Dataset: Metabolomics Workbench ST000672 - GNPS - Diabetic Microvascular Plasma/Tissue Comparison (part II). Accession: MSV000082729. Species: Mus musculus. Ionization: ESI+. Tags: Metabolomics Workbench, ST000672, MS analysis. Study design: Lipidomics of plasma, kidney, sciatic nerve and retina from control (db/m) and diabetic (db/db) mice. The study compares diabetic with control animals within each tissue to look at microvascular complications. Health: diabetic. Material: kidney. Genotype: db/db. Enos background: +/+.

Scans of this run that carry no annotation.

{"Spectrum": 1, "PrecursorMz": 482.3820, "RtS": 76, "mz": [83.0877,88.1191,100.1141,104.1074,124.9995,166.0637,184.0729,227.2009,258.1041,283.1825,299.2542,383.2826,424.3412,464.3161,465.3250,465.3676,482.3834], "intensity": [0.02,0.01,0.20,0.10,0.03,0.01,0.46,0.05,0.02,0.05,0.02,0.03,0.03,0.18,0.05,0.02,1.00]}

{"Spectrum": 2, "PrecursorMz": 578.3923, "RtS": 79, "mz": [104.1075,184.0725,479.1857,502.3297,518.3266,520.3407,540.2443,542.3053,542.3192,561.3953,578.3974], "intensity": [0.02,0.16,0.02,0.06,0.01,1.00,0.01,0.01,0.01,0.02,0.19]}

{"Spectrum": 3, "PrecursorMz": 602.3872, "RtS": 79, "mz": [88.1145,104.1093,133.0850,177.1696,184.0734,343.1885,367.2865,426.3410,426.3595,479.1846,481.1707,481.1965,503.1810,503.2950,526.3157,540.2480,541.1600,542.2276,542.3207,543.2552,544.3068,544.3414,544.3737], "intensity": [0.02,0.06,0.03,0.02,0.28,0.03,0.03,0.07,0.18,0.41,0.14,0.07,0.09,0.02,0.05,0.21,0.09,0.04,0.25,0.05,0.02,1.00,0.02]}

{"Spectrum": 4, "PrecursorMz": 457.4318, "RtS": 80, "mz": [59.0640,85.0306,88.1172,198.9931,279.1676,296.2994,314.2791,337.1945,337.2090,341.1794,397.2307,397.2722,439.2755,439.3820,457.4307], "intensity": [0.41,0.06,1.00,0.21,0.16,0.11,0.34,0.36,0.45,0.81,0.84,0.39,0.14,0.14,0.39]}

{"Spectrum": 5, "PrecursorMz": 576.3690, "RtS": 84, "mz": [89.0613,120.9683,121.0677,133.0865,164.0113,177.1101,209.1162,233.1903,277.2156,283.1778,321.2390,353.2245,435.2456,435.3108,447.2605,455.1855,459.2568,479.1764,479.3904,487.2268,496.4230,516.2401,517.2819,518.3198,533.2100,533.2369,540.2246,559.3851], "intensity": [0.07,0.03,0.04,0.12,0.03,0.09,0.05,0.08,0.14,0.04,0.04,0.05,0.08,0.09,0.09,0.46,0.08,0.09,0.47,0.04,1.00,0.32,0.08,0.17,0.03,0.13,0.06,0.72]}

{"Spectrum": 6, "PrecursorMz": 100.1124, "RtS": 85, "mz": [53.0417,55.0581,83.0872,100.1144], "intensity": [0.07,1.00,0.76,0.66]}

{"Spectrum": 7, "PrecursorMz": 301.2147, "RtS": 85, "mz": [88.1104,88.1160,98.9747,102.1292,123.1183,132.9455,133.1009,173.1290,180.9778,214.1492,240.9902,241.0362,241.0862,255.2228,284.2667,301.2139], "intensity": [0.03,0.01,0.07,0.01,0.01,0.10,0.13,0.16,0.61,0.09,0.20,0.03,0.06,0.17,0.04,1.00]}

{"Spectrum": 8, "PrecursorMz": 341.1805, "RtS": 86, "mz": [67.0577,119.0147,144.9897,152.0662,165.0752,169.1004,229.0457,233.0878,265.0652,323.2891,341.1819], "intensity": [0.03,0.02,0.01,0.04,0.06,0.02,0.03,0.03,0.06,0.06,1.00]}

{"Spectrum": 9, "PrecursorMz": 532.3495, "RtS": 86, "mz": [88.1139,89.0590,121.0636,121.0756,133.0873,149.0990,165.0893,177.1146,184.0727,203.1807,209.1182,221.1338,233.1804,233.1943,239.1476,277.2135,321.2376,321.2514,389.2657,390.2732,391.2724,403.2308,435.3689,452.3920,452.4187,515.3192,515.3557,525.1839], "intensity": [0.03,0.11,0.05,0.04,0.21,0.04,0.05,0.13,0.07,0.05,0.10,0.03,0.05,0.07,0.07,0.26,0.04,0.07,0.13,0.12,0.57,0.28,0.49,0.34,0.08,0.05,1.00,0.03]}

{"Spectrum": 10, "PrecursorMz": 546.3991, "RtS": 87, "mz": [86.0980,89.0597,104.1065,121.0645,124.9987,133.0855,165.0906,177.1129,184.0735,209.1181,247.2068,291.2329,335.2560,403.2350,426.1578,486.1855,528.3439,529.3729], "intensity": [0.02,0.03,0.02,0.02,0.03,0.06,0.03,0.04,1.00,0.03,0.06,0.11,0.03,0.12,0.02,0.02,0.07,0.56]}

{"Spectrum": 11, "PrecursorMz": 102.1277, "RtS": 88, "mz": [53.0086,58.0670,60.0477,60.0841,74.0980,84.0837,102.1296], "intensity": [0.01,0.02,0.48,0.27,0.01,0.01,1.00]}

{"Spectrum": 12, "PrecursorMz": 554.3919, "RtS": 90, "mz": [104.1074,125.0006,184.0737,413.2683,478.3311,496.3387,554.3900], "intensity": [0.02,0.01,0.29,0.02,0.05,1.00,0.15]}

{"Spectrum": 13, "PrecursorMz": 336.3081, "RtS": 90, "mz": [57.0761,85.0993,85.1107,88.1097,88.1203,89.0582,89.0661,100.1103,121.0978,133.0855,151.0968,163.1501,276.1957,294.1397,319.2858,336.3097], "intensity": [0.03,0.01,0.03,0.01,0.01,0.03,0.05,0.03,0.04,0.04,0.17,0.02,0.02,0.01,1.00,0.27]}

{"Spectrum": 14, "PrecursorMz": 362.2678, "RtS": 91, "mz": [59.0685,91.0532,119.0879,121.0983,143.0807,173.1299,195.1189,237.1716,240.9930,241.9906,260.9644,267.1352,267.1667,327.2421,345.1640,345.2297,345.2709], "intensity": [0.03,0.12,0.13,0.07,0.15,0.16,0.11,0.12,0.13,1.00,0.33,0.60,0.20,0.15,0.68,0.23,0.23]}

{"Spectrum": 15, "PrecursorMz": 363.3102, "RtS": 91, "mz": [67.0583,122.1025,145.1036,195.1169,198.9743,242.9877,321.1974,345.2368,346.2078], "intensity": [0.05,0.20,0.07,0.34,0.52,1.00,0.33,0.11,0.34]}

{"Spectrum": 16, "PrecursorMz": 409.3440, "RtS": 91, "mz": [59.0620,88.1144,121.1025,149.0226,150.0290,274.1518,279.1651,308.2020,349.0670,367.2289,368.1749,368.2087,374.2376,392.2679,392.3089], "intensity": [0.09,0.05,0.25,0.89,0.10,0.37,0.09,0.39,0.21,0.43,0.32,0.54,0.22,1.00,0.11]}

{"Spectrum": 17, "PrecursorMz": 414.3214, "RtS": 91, "mz": [57.0739,60.0876,71.0843,71.0914,85.1007,88.1137,89.0615,101.1169,102.1263,104.0517,121.0611,123.1144,125.1303,133.0891,149.0998,150.0574,151.1491,165.0824,165.0929,247.2147,271.1545,291.2280,294.1930,379.3285,397.2948,397.3422,414.3191], "intensity": [0.05,0.01,0.01,0.01,0.01,0.30,0.02,0.03,0.03,0.01,0.19,0.03,0.02,0.04,0.02,0.02,0.03,0.02,0.11,0.03,0.88,0.05,0.01,0.19,1.00,0.06,0.71]}

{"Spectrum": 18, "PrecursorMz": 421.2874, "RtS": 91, "mz": [84.0797,101.1155,126.0525,143.1432,198.9564,240.9798,252.1446,257.0037,278.1402,285.9706,298.0121,300.9896,318.2729,326.0623,338.9677,363.3376,386.2397,386.2557,403.2758,404.1310,404.2603,404.2836,421.2846], "intensity": [0.03,0.02,0.05,0.04,0.03,0.04,0.04,0.24,0.06,0.08,0.04,0.04,0.09,0.06,0.04,0.26,0.02,0.07,0.92,0.10,0.37,0.07,1.00]}

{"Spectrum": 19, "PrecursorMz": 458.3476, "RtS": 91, "mz": [57.0737,77.0397,88.1113,89.0640,121.0655,133.0874,165.0854,165.0968,167.1176,209.1167,221.1401,247.2037,247.2147,253.1609,271.1482,291.2305,297.3010,315.1791,360.9608,361.3268,368.2412,373.2133,375.1310,378.3650,400.3434,423.3206,441.3189,458.3476], "intensity": [0.01,0.01,0.01,0.04,0.03,0.08,0.05,0.02,0.01,0.03,0.03,0.04,0.01,0.01,0.04,0.07,0.03,0.35,0.02,0.02,0.01,0.03,0.02,0.04,0.17,0.01,0.83,1.00]}

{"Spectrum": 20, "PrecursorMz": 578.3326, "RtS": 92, "mz": [104.1076,184.0703,206.9872,221.0079,266.0617,313.2626,403.2236,459.2534,462.2772,465.0337,478.3293,480.2745,518.3171,519.2344,520.3410,560.2964,578.3261], "intensity": [0.08,0.04,0.01,0.03,0.05,0.03,0.03,0.12,0.09,0.03,0.09,0.03,0.28,0.03,0.16,0.09,1.00]}

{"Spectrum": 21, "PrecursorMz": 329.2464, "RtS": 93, "mz": [80.9760,89.1085,98.9855,102.1317,119.0838,121.1044,129.0712,131.0825,131.0914,145.1019,147.1220,159.1193,161.1355,163.1532,173.1376,174.9917,176.9929,214.1691,215.1669,215.1803,233.1569,237.1741,251.0065,252.9919,253.0052,311.2276,312.1844,329.2447], "intensity": [0.06,0.03,0.75,0.05,0.11,0.04,0.03,0.06,0.03,0.04,0.04,0.02,0.16,0.03,0.04,0.21,0.12,0.04,0.10,0.09,0.03,0.03,0.10,0.27,0.13,0.03,0.06,1.00]}

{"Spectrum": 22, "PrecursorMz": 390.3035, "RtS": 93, "mz": [88.1163,142.9933,189.1193,242.0351,271.9468,372.3007], "intensity": [0.48,0.15,0.71,1.00,0.64,0.99]}

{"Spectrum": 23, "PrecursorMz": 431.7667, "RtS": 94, "mz": [104.1073,112.9929,118.9196,125.0020,136.9287,162.9442,162.9585,184.0716,184.0837,192.9525,192.9780,295.1934,295.2071,367.1898,431.7672], "intensity": [0.04,0.06,0.02,0.01,0.02,0.07,0.01,0.23,0.06,0.09,0.05,0.11,0.03,0.83,1.00]}

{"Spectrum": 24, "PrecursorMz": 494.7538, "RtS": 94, "mz": [104.1082,136.9257,192.9594,431.1881,464.2608,472.7587,472.7812,473.2685,476.4203,478.3305], "intensity": [0.10,0.06,0.07,0.32,0.55,1.00,0.33,0.33,0.45,0.95]}

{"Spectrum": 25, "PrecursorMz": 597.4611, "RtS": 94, "mz": [104.1084,184.0708,185.0724,432.7678,456.3415,478.2613,478.3291,494.7478,496.3395,497.3368,498.3459,535.2900,597.4619], "intensity": [0.03,0.13,0.01,0.02,0.07,0.01,0.09,0.01,1.00,0.07,0.09,0.05,0.07]}

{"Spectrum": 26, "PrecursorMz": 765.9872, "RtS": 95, "mz": [104.1090,313.2702,313.2885,459.2509,459.2794,518.3173,519.3245,544.3350,707.3405,748.4333,765.9844], "intensity": [0.05,0.01,0.01,0.28,0.01,1.00,0.11,0.01,0.02,0.01,0.18]}

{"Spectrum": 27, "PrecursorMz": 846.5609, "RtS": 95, "mz": [459.2483,518.3198], "intensity": [0.11,1.00]}

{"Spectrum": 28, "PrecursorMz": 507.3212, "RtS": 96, "mz": [86.1008,104.1097,164.9829,184.0721,221.0001,226.9393,240.0965,313.2729,404.2070,415.2086,449.2192,459.2271,459.2619,460.2464,462.2834,463.2753,477.7669,477.7869,478.3290,496.3356,496.3622,498.3468,507.3255], "intensity": [0.02,0.10,0.03,0.04,0.02,0.02,0.02,0.05,0.01,0.02,0.02,0.04,0.02,0.01,0.15,0.02,0.02,0.02,0.28,0.16,0.02,0.02,1.00]}

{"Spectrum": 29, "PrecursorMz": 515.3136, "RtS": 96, "mz": [86.0984,104.1076,162.9451,184.0720,192.9626,236.9816,240.1000,242.9108,295.1961,313.2733,346.9561,419.1822,419.2643,431.1888,475.2144,476.7784,478.2624,478.3298,485.7737,513.6765,515.3124], "intensity": [0.01,0.06,0.02,0.01,0.01,0.01,0.02,0.01,0.01,0.03,0.01,0.01,0.01,0.04,0.01,0.01,0.03,0.12,0.06,0.02,1.00]}

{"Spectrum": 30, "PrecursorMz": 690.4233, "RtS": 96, "mz": [104.1070,162.9491,184.0726,203.0068,206.0526,262.0800,370.1729,419.1864,459.2470,478.2629,478.2838,478.3253,496.3276,496.3398,497.2666,507.3226,518.3284,526.3031,526.8040,534.2814,549.3829,577.1624,631.3356,633.1736,636.2262,670.2666,670.2983,690.4174], "intensity": [0.11,0.02,0.06,0.04,0.02,0.06,0.01,0.05,0.10,0.03,0.02,0.02,0.02,0.01,0.02,0.07,0.17,1.00,0.36,0.08,0.04,0.12,0.05,0.05,0.05,0.03,0.01,0.82]}

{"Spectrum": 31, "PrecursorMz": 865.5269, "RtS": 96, "mz": [104.1085,133.0844,184.0722,203.0089,262.0808,367.1904,459.2445,459.2628,496.3446,497.3458,513.1505,518.3196,519.3264,525.1730,534.2858,534.3120,536.2985,536.7862,572.2383,628.2634,701.4214,781.4171,782.4345,787.3951,806.4883,807.5649,845.3959,865.5274], "intensity": [0.01,0.01,0.01,0.01,0.02,0.01,0.06,0.01,0.02,0.02,0.01,0.40,0.07,0.01,0.01,0.01,0.03,0.01,0.02,0.02,0.01,0.07,0.01,0.01,0.02,0.02,0.05,1.00]}

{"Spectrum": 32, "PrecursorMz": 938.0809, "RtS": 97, "mz": [104.1072,146.9857,313.2789,459.2482,460.2484,478.3378,496.3382,497.3437,518.3220,518.3571,519.3256,534.3029,628.2616,732.3148,744.4244,756.5479,763.0021,773.9642,774.4681,804.5054,845.3912,845.4294,846.3624,926.5172,927.5203,938.0905], "intensity": [0.06,0.01,0.01,0.18,0.01,0.01,0.02,0.01,0.61,0.01,0.07,0.01,0.01,0.03,0.01,0.02,0.01,0.10,0.05,0.01,0.05,0.02,0.01,0.09,0.03,1.00]}

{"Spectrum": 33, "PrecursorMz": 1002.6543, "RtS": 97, "mz": [104.1072,184.0733,459.2491,478.3314,496.3379,497.3447,510.3518,518.3191,519.3267,754.9833,762.9802,910.5312,991.6710,992.6726,999.4594,1002.6517], "intensity": [0.01,0.01,0.01,0.01,0.09,0.01,0.01,0.04,0.01,0.01,0.01,0.01,0.19,0.04,0.01,1.00]}

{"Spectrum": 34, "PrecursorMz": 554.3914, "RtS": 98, "mz": [104.1084,184.0738,478.3293,496.3396,554.3917], "intensity": [0.03,0.14,0.07,1.00,0.13]}

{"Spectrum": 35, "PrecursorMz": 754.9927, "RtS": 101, "mz": [86.0994,104.1089,184.0742,313.2777,354.1113,386.0635,459.2439,460.2506,478.3298,496.3395,497.3326,497.3560,507.3352,510.3620,518.3188,519.3207,522.3508,523.3582,528.3124,555.1661,581.2030,591.2101,598.2991,695.2825,701.3564,736.5052,737.4498,754.9882], "intensity": [0.01,0.08,0.16,0.01,0.02,0.02,0.21,0.01,0.15,0.92,0.09,0.03,0.05,0.01,0.92,0.15,0.13,0.04,0.01,0.01,0.03,0.01,0.01,0.03,0.01,0.02,0.01,1.00]}

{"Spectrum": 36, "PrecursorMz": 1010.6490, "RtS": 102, "mz": [104.1070,184.0738,459.2404,496.3439,497.3195,497.3372,510.3636,515.3290,518.3201,519.3247,534.3024,535.2964,544.3184,580.3575,762.9825,858.9099,926.5275,944.4680,947.5266,950.4873,952.5074,952.5493,961.6332,977.5268,992.5128,1004.4899,1010.6425], "intensity": [0.01,0.01,0.01,0.07,0.02,0.02,0.01,0.01,0.07,0.01,0.01,0.01,0.01,0.01,0.01,0.01,0.02,0.01,0.01,0.03,0.02,0.03,0.01,0.01,0.01,0.02,1.00]}

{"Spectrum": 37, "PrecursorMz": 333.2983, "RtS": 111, "mz": [57.0686,91.0560,100.9900,119.0810,133.0876,151.0962,176.9917,190.0897,209.0585,255.0157,273.1034,292.2098,333.2968], "intensity": [0.18,0.14,0.05,0.10,0.14,1.00,0.06,0.07,0.07,0.23,0.32,0.16,0.82]}

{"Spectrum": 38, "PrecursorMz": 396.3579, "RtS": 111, "mz": [59.0633,88.1108,119.0881,137.1021,184.0687,196.1246,295.1304,336.1710,336.1862,361.1570,361.1777,361.3118,378.3332,379.3050,379.3294,396.3563], "intensity": [0.35,0.02,0.08,0.01,0.03,0.01,0.03,0.03,0.01,0.08,0.01,0.04,0.03,0.18,0.30,1.00]}

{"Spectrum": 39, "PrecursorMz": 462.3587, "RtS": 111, "mz": [99.0440,109.1016,137.0963,145.0985,207.0333,259.1423,313.0064,313.2699,319.1882,325.0435,341.0136,342.1830,355.0785,401.1881,402.1985,403.2840,403.2985,427.3008,429.0928,444.2776,445.1216,462.3571], "intensity": [0.05,0.01,0.01,0.01,0.02,0.01,0.08,0.01,0.01,0.02,0.08,0.01,0.01,0.01,0.20,0.02,0.02,0.02,0.04,0.03,0.10,1.00]}

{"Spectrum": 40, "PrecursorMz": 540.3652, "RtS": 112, "mz": [86.0974,104.1085,125.0010,166.0601,184.0718,237.1129,260.1384,357.3013,372.9723,399.3005,415.1874,436.1729,437.1919,479.1844,480.1436,480.1647,480.1788,482.1690,482.3209,482.3562,482.3969,522.3544,538.6431,540.3629], "intensity": [0.01,0.05,0.01,0.01,0.15,0.01,0.01,0.01,0.02,0.01,0.01,0.01,0.01,0.01,0.01,0.01,0.01,0.01,0.01,0.24,0.01,0.06,0.01,1.00]}

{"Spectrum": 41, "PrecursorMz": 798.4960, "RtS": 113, "mz": [104.1073,184.0705,457.2039,459.2511,475.2179,487.7747,510.3603,518.2535,518.3033,518.3273,518.3433,658.3487,697.4056,737.4358,738.4155,738.5409,763.4278,798.4882], "intensity": [0.02,0.05,0.83,0.07,0.03,0.02,0.03,0.90,0.12,0.08,0.07,0.08,0.02,0.19,0.10,0.02,0.01,1.00]}

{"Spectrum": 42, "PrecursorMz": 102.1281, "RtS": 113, "mz": [57.0733,57.0774,58.0676,59.9165,60.0481,60.0835,74.0997,102.1297], "intensity": [0.01,0.01,0.02,0.01,0.45,0.33,0.01,1.00]}

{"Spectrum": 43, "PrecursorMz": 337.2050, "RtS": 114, "mz": [59.0605,83.0875,95.0850,127.0832,133.0832,139.1118,148.9940,151.0907,156.9775,168.9804,170.9899,185.0110,236.1394,254.1479,259.1119,279.1024,302.2922,319.1954,320.2901,320.3116], "intensity": [0.02,0.01,0.04,0.03,0.05,0.07,0.05,0.14,0.03,0.02,0.02,0.07,0.02,0.16,0.07,0.21,0.10,1.00,0.76,0.05]}

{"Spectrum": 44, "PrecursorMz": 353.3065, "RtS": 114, "mz": [55.0567,55.0661,57.0745,59.0667,67.0556,69.0714,81.0729,83.0817,95.0897,109.0997,110.1125,123.1182,127.0959,135.1197,137.1263,163.1503,221.1938,254.2368,270.1344,270.1506,301.2847,308.2989,318.2848,319.2986,335.2919,335.3147,336.3008,336.3271], "intensity": [0.04,0.02,0.03,0.03,0.05,0.05,0.07,0.02,0.15,0.18,0.03,0.06,0.03,0.01,0.06,0.06,0.09,0.06,0.06,0.02,0.22,0.04,0.10,0.55,0.78,0.11,0.40,1.00]}

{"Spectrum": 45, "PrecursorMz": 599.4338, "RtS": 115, "mz": [282.2867,319.1926,415.1966,433.7552,436.2692,459.2471,476.2504,492.3401,511.3569,512.3477,512.3713,599.4312], "intensity": [0.09,1.00,0.05,0.03,0.15,0.23,0.14,0.03,0.18,0.07,0.21,0.63]}

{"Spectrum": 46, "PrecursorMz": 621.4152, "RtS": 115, "mz": [184.0727,184.0932,185.0814,603.3839,604.4122], "intensity": [1.00,0.08,0.12,0.15,0.44]}

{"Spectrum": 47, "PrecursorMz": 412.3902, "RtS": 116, "mz": [55.0570,59.0634,59.0898,60.0632,83.0895,85.0266,88.1142,99.0443,100.1143,102.1300,161.1302,325.2715,352.1883,353.2737,395.2791,412.3895], "intensity": [0.05,0.44,0.02,0.02,0.03,0.01,0.06,0.03,0.27,0.09,0.04,0.09,0.03,0.01,0.07,1.00]}

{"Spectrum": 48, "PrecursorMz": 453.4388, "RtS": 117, "mz": [55.0577,69.0735,83.0893,85.0290,100.1139,102.1219,102.1373,336.3305,393.1969,393.2291,394.3074,409.1980,409.2153,424.8036,435.2980,436.3809,453.4352], "intensity": [0.06,0.02,0.07,0.07,0.40,0.10,0.01,0.20,0.05,0.02,0.02,0.30,0.13,0.05,0.21,0.16,1.00]}

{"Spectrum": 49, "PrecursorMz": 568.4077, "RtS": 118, "mz": [104.1078,184.0732,492.3445,510.3545,568.4034], "intensity": [0.02,0.12,0.07,1.00,0.16]}

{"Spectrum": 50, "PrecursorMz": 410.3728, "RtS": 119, "mz": [59.0635,100.1116,132.1388,149.0219,262.9855,351.0216,352.3305,369.2126,369.2363,393.3514,410.3720], "intensity": [0.27,0.08,0.01,0.01,0.03,0.03,0.02,0.17,0.01,0.03,1.00]}

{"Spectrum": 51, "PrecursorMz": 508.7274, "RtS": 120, "mz": [88.1112,491.3824], "intensity": [1.00,0.59]}
